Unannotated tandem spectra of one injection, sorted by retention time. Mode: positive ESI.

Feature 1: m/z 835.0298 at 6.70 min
101.028(593)
123.053(177)
129.028(159)
129.062(145)
143.045(147)
145.075(126)
147.092(167)
155.083(340)
159.093(210)
161.057(141)
183.117(378)
205.138(187)
213.144(164)
223.151(999)
224.153(205)
231.156(143)
249.170(610)
250.174(141)
291.146(155)
297.229(155)
299.210(128)
341.239(127)
359.247(166)
381.232(128)
399.244(168)
545.360(230)
563.371(321)
581.385(194)
595.397(186)
599.398(208)
613.408(319)
614.413(180)
631.418(453)
632.425(216)
667.445(156)
681.458(284)

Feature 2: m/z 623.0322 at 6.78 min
289.930(67)
331.943(89)
351.950(64)
393.963(155)
413.970(125)
415.965(110)
455.982(157)
457.979(47)
475.989(182)
477.985(355)
540.004(873)
541.007(104)
558.016(273)
623.032(999)

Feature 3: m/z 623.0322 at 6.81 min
289.930(74)
329.947(47)
331.944(85)
351.951(81)
353.947(45)
393.963(209)
413.970(126)
415.967(122)
455.983(185)
457.979(70)
475.988(178)
477.984(352)
478.986(40)
540.004(972)
541.008(86)
558.016(293)
623.031(999)

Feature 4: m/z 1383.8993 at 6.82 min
141.061(45)
145.073(35)
155.082(48)
187.089(44)
201.138(47)
209.135(38)
223.152(110)
263.188(68)
265.206(36)
267.221(44)
277.133(59)
305.201(38)
317.167(37)
321.230(37)
373.232(34)
393.221(57)
411.232(49)
463.302(40)
471.341(56)
473.366(34)
545.083(48)
546.093(36)
559.384(45)
577.390(48)
595.402(72)
627.428(58)
628.426(44)
645.436(43)
677.458(66)
695.471(72)
709.450(35)
1371.934(40)
1380.935(55)
1381.905(35)
1383.902(999)

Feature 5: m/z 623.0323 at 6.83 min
269.923(56)
289.931(68)
290.914(37)
291.927(40)
329.949(50)
331.943(118)
351.950(83)
353.946(54)
373.956(46)
393.962(198)
395.960(38)
413.970(133)
415.967(115)
455.983(166)
457.978(53)
475.990(197)
477.985(333)
540.005(929)
541.008(91)
558.016(308)
559.017(40)
623.032(999)

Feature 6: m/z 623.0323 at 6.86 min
269.922(44)
289.930(63)
329.948(54)
331.943(93)
351.950(78)
353.944(43)
393.964(196)
413.970(113)
415.966(98)
455.982(181)
457.976(60)
475.988(222)
477.986(314)
540.004(900)
541.006(103)
558.015(316)
559.018(37)
623.032(999)

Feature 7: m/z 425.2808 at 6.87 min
128.927(79)
425.281(999)

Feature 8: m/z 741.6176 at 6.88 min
70.027(18)
81.036(19)
116.041(57)
121.075(17)
167.030(70)
200.928(21)
239.076(25)
249.167(17)
281.033(43)
282.044(23)
299.050(95)
337.311(20)
344.964(16)
355.056(28)
361.021(28)
380.308(323)
381.310(67)
382.319(18)
398.315(17)
439.387(77)
660.612(17)
664.024(21)
741.616(999)

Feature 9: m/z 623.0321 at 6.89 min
269.923(41)
287.933(38)
289.931(59)
290.915(41)
331.944(96)
351.951(62)
393.962(181)
413.970(128)
415.967(117)
455.982(160)
457.976(65)
475.990(167)
477.985(363)
540.003(855)
541.008(92)
558.015(268)
623.032(999)

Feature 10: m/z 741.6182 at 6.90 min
73.010(16)
116.040(40)
149.025(15)
200.933(18)
239.074(18)
264.909(17)
265.235(19)
299.048(62)
336.314(20)
336.937(14)
341.014(29)
342.008(27)
355.060(21)
359.011(16)
380.307(313)
381.312(120)
382.320(21)
398.307(16)
398.862(17)
415.034(41)
429.074(18)
439.384(147)
440.387(24)
485.356(15)
605.051(16)
741.618(999)

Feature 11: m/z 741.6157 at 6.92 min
97.068(17)
116.041(67)
119.057(18)
143.046(17)
149.019(15)
167.032(27)
216.938(16)
221.064(18)
223.150(15)
239.078(36)
281.035(37)
299.048(50)
300.051(28)
313.271(15)
336.315(19)
341.001(15)
359.024(38)
380.307(422)
381.309(91)
382.320(30)
415.029(29)
439.382(129)
440.387(44)
503.104(18)
741.618(999)

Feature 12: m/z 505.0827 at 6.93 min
73.010(111)
91.025(32)
147.041(134)
149.020(306)
150.021(57)
167.032(246)
168.034(32)
184.870(26)
299.049(23)
344.976(32)
384.946(49)
385.943(23)
400.978(669)
401.978(275)
402.969(269)
403.965(57)
404.956(27)
418.989(999)
419.989(295)
420.986(267)
421.988(38)
502.393(23)

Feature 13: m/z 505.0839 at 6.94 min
73.010(149)
91.022(37)
92.029(33)
147.040(100)
149.020(323)
150.019(21)
151.016(28)
167.033(327)
169.028(29)
225.021(24)
285.000(28)
299.051(71)
326.955(38)
344.969(64)
345.964(23)
346.967(21)
384.944(55)
400.977(998)
401.979(369)
402.969(282)
403.964(85)
404.959(47)
418.989(999)
419.990(437)
420.988(215)
421.982(33)
489.052(38)

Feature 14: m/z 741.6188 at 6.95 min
116.041(55)
147.043(15)
149.020(34)
167.030(22)
191.980(14)
194.984(14)
200.932(25)
221.066(28)
223.046(13)
223.149(13)
225.025(17)
225.141(21)
239.075(17)
265.237(27)
281.043(18)
282.044(17)
301.049(20)
336.325(19)
345.969(16)
354.331(17)
359.016(39)
360.020(17)
378.283(15)
380.307(418)
381.311(98)
382.312(39)
398.316(19)
439.383(101)
545.093(18)
741.617(999)

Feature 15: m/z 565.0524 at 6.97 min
73.010(161)
91.024(115)
147.040(205)
148.041(43)
149.020(414)
150.022(87)
151.019(42)
167.031(377)
168.033(47)
268.958(29)
282.265(46)
285.286(26)
327.321(30)
460.946(999)
461.944(457)
462.944(263)
463.938(27)
476.004(33)
478.957(532)
479.956(242)
480.952(136)
481.957(53)
482.952(25)
532.985(36)
549.016(87)
550.033(26)
551.017(56)
562.126(51)
563.113(35)

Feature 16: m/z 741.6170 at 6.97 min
70.031(15)
73.011(22)
95.053(17)
107.056(19)
116.041(46)
135.091(21)
147.041(23)
149.021(28)
184.051(18)
221.074(25)
225.023(13)
265.241(16)
281.035(18)
299.049(89)
300.052(16)
301.042(21)
336.331(13)
341.005(22)
341.985(13)
359.021(49)
380.308(399)
381.311(114)
382.311(21)
398.311(17)
399.330(18)
415.036(61)
417.033(13)
439.384(129)
440.384(34)
605.042(44)
606.041(18)
607.051(22)
738.482(30)
738.986(17)
739.483(16)
741.618(999)

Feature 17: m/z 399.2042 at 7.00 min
100.043(31)
137.054(37)
156.114(103)
157.116(24)
243.057(105)
245.054(22)
300.132(46)
399.203(999)

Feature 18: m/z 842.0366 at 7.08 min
96.996(319)
99.012(153)
101.028(999)
111.014(218)
123.052(260)
129.027(343)
143.046(201)
155.082(369)
161.057(457)
183.116(430)
193.029(182)
213.145(165)
223.151(960)
225.058(473)
249.169(590)
291.145(208)
299.152(167)
317.162(215)
341.237(194)
359.249(241)
391.277(174)
409.299(159)
427.312(176)
459.341(182)
545.361(180)
563.371(461)
564.375(180)
581.383(332)
595.398(349)
613.409(473)
614.412(189)
631.421(375)
632.425(164)
663.447(210)
681.457(358)
682.463(161)

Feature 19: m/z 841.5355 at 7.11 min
96.996(260)
101.028(999)
111.014(248)
123.052(228)
129.027(326)
145.075(153)
155.082(416)
161.058(362)
183.116(426)
223.151(815)
224.155(157)
225.058(484)
249.169(638)
291.147(193)
293.200(206)
299.153(153)
317.163(168)
337.262(152)
341.236(153)
359.249(328)
391.280(150)
399.246(158)
409.298(186)
545.360(194)
563.371(351)
564.377(163)
581.383(285)
595.397(361)
596.400(151)
613.412(391)
614.413(203)
631.420(446)
632.425(151)
663.449(235)
681.459(373)
682.464(166)

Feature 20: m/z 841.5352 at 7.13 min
96.996(260)
99.012(214)
101.028(999)
123.052(411)
129.027(434)
143.045(233)
147.092(225)
155.083(755)
161.057(598)
161.109(230)
183.115(671)
187.126(246)
205.140(374)
223.152(967)
224.157(226)
225.058(539)
231.157(242)
249.169(749)
305.237(248)
317.161(220)
359.250(233)
391.281(264)
399.245(217)
427.315(220)
545.360(203)
563.372(534)
581.384(308)
582.391(207)
595.403(425)
613.408(353)
614.410(301)
631.420(516)
632.415(264)
663.452(371)
681.457(430)
839.491(264)

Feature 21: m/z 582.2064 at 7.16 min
147.040(136)
149.019(266)
167.033(278)
168.034(80)
207.014(105)
223.045(422)
224.046(142)
225.023(218)
226.028(100)
239.079(82)
266.984(124)
281.039(376)
282.039(85)
283.034(87)
284.995(246)
288.039(94)
299.049(941)
300.049(233)
301.047(184)
326.956(83)
344.970(270)
345.968(144)
346.962(90)
355.061(999)
356.060(312)
357.059(236)
359.023(158)
371.092(299)
372.093(105)
373.083(103)
415.033(169)
416.034(81)
417.027(129)
467.099(77)
541.116(299)
542.114(102)

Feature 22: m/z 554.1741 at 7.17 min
73.011(79)
91.024(27)
149.019(28)
167.032(32)
207.013(101)
208.013(23)
223.046(809)
224.047(159)
225.025(451)
226.026(83)
227.022(46)
266.984(175)
267.985(43)
268.974(31)
281.037(212)
282.038(62)
283.033(32)
284.997(466)
285.997(119)
286.995(61)
288.039(49)
297.070(51)
299.049(616)
300.050(180)
301.048(99)
303.007(45)
341.009(30)
355.060(999)
356.061(380)
357.058(193)
358.058(43)
359.019(61)
371.093(157)
372.093(51)
373.080(49)

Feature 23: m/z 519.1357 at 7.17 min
73.011(43)
147.040(160)
149.020(326)
150.021(39)
151.017(23)
167.032(305)
168.033(38)
169.030(21)
207.013(32)
221.066(66)
223.046(42)
225.025(112)
239.078(86)
240.079(22)
265.004(34)
281.037(401)
282.039(132)
283.021(91)
284.019(22)
299.049(999)
300.050(283)
301.047(143)
302.046(25)
326.955(102)
327.955(40)
328.951(21)
341.007(37)
344.966(241)
345.967(81)
346.965(40)
359.019(91)
360.019(35)
415.030(119)
416.031(48)
417.027(31)

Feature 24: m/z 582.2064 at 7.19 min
73.011(95)
136.973(77)
149.020(395)
167.032(196)
223.045(521)
224.049(89)
225.025(364)
226.025(72)
239.080(106)
266.988(135)
281.036(361)
282.036(94)
283.033(72)
284.996(287)
285.990(76)
288.039(141)
299.049(791)
300.050(448)
301.048(229)
302.050(73)
303.046(72)
326.955(88)
344.966(281)
346.966(89)
355.059(999)
356.060(309)
357.057(258)
359.021(245)
371.090(231)
372.095(98)
373.093(107)
415.029(173)
416.034(170)
541.116(449)
542.122(97)
543.117(107)

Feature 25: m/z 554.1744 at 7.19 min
73.010(97)
91.025(35)
149.019(39)
167.032(46)
207.012(118)
208.014(23)
223.045(874)
224.047(192)
225.026(512)
226.026(112)
227.021(66)
266.984(191)
267.984(41)
268.967(34)
281.037(262)
282.037(66)
283.032(38)
284.996(532)
285.996(147)
286.994(78)
288.038(38)
297.070(53)
299.049(690)
300.049(195)
301.048(100)
303.009(53)
341.011(26)
355.060(999)
356.061(352)
357.058(210)
358.059(34)
359.019(58)
360.020(26)
371.093(162)
372.094(50)
373.081(49)

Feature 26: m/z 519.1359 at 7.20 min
73.010(98)
147.040(136)
149.019(356)
150.020(49)
167.032(324)
168.033(40)
169.027(27)
207.012(35)
221.067(30)
223.044(50)
225.025(139)
226.024(25)
239.079(109)
240.079(31)
241.078(27)
265.005(52)
281.037(384)
282.038(108)
283.019(100)
284.015(29)
285.003(31)
299.049(999)
300.050(239)
301.048(148)
302.049(24)
326.955(114)
327.954(42)
341.010(38)
344.966(297)
345.965(69)
346.964(44)
359.019(118)
360.014(24)
361.019(27)
415.028(62)
416.034(40)

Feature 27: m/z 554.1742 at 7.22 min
73.011(97)
91.026(41)
128.925(28)
149.021(44)
167.032(55)
207.014(118)
223.045(795)
224.045(165)
225.025(494)
226.027(101)
227.006(36)
227.023(53)
266.984(217)
267.988(67)
268.962(46)
281.039(308)
282.036(49)
283.037(40)
284.996(519)
285.998(178)
286.994(88)
297.070(38)
299.049(660)
300.049(208)
301.049(98)
303.012(66)
355.061(999)
356.059(372)
357.059(246)
358.062(33)
359.016(80)
360.021(34)
371.093(152)
372.089(43)
373.082(54)
551.636(29)

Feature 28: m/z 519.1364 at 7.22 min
73.009(35)
147.040(85)
149.020(241)
150.022(35)
167.032(296)
168.033(29)
169.037(21)
207.010(29)
223.045(41)
225.030(76)
226.024(29)
227.028(31)
239.080(47)
265.003(20)
266.986(33)
281.039(236)
282.035(58)
283.028(105)
284.036(34)
284.991(26)
299.049(999)
300.049(232)
301.044(71)
303.056(20)
326.959(56)
328.946(28)
344.969(184)
345.978(39)
346.966(44)
355.060(25)
356.062(22)
359.021(71)
415.029(41)

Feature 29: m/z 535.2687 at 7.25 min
73.011(117)
91.026(38)
149.020(79)
167.033(60)
207.012(79)
223.046(443)
224.047(63)
225.026(326)
226.025(61)
266.984(225)
267.984(54)
268.960(38)
281.037(157)
282.040(54)
284.996(552)
285.996(153)
286.994(64)
297.072(30)
299.050(449)
300.048(86)
301.049(42)
303.010(70)
304.008(28)
341.009(28)
355.061(999)
356.061(198)
357.059(87)
359.017(55)
371.092(102)
372.094(33)
373.074(60)
447.214(43)
507.272(104)
508.279(27)
533.252(26)
535.268(828)

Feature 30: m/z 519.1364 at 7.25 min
147.040(217)
149.021(255)
150.018(53)
167.033(371)
217.063(55)
221.067(101)
225.027(55)
239.078(121)
265.007(63)
281.037(581)
282.039(221)
283.019(165)
299.048(999)
299.095(45)
300.051(318)
301.048(142)
321.129(47)
326.956(98)
327.958(51)
341.006(117)
344.967(360)
345.970(90)
346.966(55)
359.022(117)

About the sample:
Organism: Rivulariaceae (cyanobacteria)
Acquired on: maXis
This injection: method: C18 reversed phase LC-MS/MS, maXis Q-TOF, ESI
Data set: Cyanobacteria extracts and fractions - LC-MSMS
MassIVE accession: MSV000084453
